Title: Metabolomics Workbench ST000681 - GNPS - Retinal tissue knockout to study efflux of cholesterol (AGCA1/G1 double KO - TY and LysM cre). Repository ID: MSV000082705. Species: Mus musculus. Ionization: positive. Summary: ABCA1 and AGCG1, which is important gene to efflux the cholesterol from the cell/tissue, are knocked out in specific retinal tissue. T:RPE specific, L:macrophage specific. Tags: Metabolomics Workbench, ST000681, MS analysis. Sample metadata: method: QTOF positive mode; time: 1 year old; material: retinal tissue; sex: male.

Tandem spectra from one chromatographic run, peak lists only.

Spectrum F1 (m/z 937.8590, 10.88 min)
peaks <- data.frame(mz = c(887.7478, 88.1124, 579.5331, 871.7800, 591.5723, 89.0715, 592.5747),
  intensity = c(100, 19, 11, 8, 7, 5, 2))

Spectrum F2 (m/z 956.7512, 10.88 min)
peaks <- data.frame(mz = c(937.8838, 956.7533, 871.7725, 936.8954, 887.7437, 579.5385, 655.5655, 937.7888, 874.7788, 912.7761, 939.8378, 607.5683),
  intensity = c(100, 97, 93, 48, 27, 7, 6, 5, 4, 3, 3, 3))

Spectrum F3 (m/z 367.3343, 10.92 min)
peaks <- data.frame(mz = c(88.1129, 89.1159, 367.3375, 322.3112),
  intensity = c(100, 38, 20, 3))

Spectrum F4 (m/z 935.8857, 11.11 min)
peaks <- data.frame(mz = c(371.3589, 935.8954, 639.6096, 369.3528, 59.0623, 279.1568, 639.3369, 639.3857, 639.4641, 622.3162, 639.4116),
  intensity = c(100, 94, 31, 26, 6, 3, 3, 3, 3, 3, 3))

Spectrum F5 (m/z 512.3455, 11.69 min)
peaks <- data.frame(mz = c(512.3423, 327.2013, 256.2629, 495.3873, 283.2628, 495.2439, 477.2338, 133.0854, 217.1433, 101.0597, 177.1120, 495.3136, 326.2198, 301.1454, 294.1949, 159.1005, 275.1802, 217.1096, 159.0650, 429.2442, 261.1735, 430.2364, 221.1352, 234.1174, 88.1121, 494.2393, 425.2837, 467.3220),
  intensity = c(100, 16, 8, 7, 7, 4, 3, 3, 3, 3, 2, 2, 2, 1, 1, 1, 1, 1, 1, 1, 1, 1, 1, 1, 1, 1, 1, 1))

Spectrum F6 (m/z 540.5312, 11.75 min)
peaks <- data.frame(mz = c(540.5346, 523.4081, 256.2626, 311.2957, 284.2966, 271.1188, 283.2621, 191.1038, 261.1098, 480.8770, 253.1073, 157.1211, 262.1090, 454.2667, 480.2057, 327.1988, 498.2794, 262.1237, 165.0912, 177.1123, 419.2429, 455.2342, 453.3510, 523.3268, 301.1430, 480.8357, 133.0850, 454.2482),
  intensity = c(100, 12, 9, 9, 5, 3, 3, 2, 2, 2, 2, 2, 1, 1, 1, 1, 1, 1, 1, 1, 1, 1, 1, 1, 1, 1, 1, 1))

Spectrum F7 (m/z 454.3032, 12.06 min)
peaks <- data.frame(mz = c(413.2657, 454.3003, 442.3361, 425.3113, 301.1411),
  intensity = c(100, 31, 16, 15, 5))

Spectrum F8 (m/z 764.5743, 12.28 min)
peaks <- data.frame(mz = c(764.5705, 623.5044, 579.5356, 184.0724, 102.1276, 649.5271, 663.4570, 185.0753, 413.2692, 747.4993),
  intensity = c(100, 21, 20, 2, 2, 1, 1, 1, 1, 1))
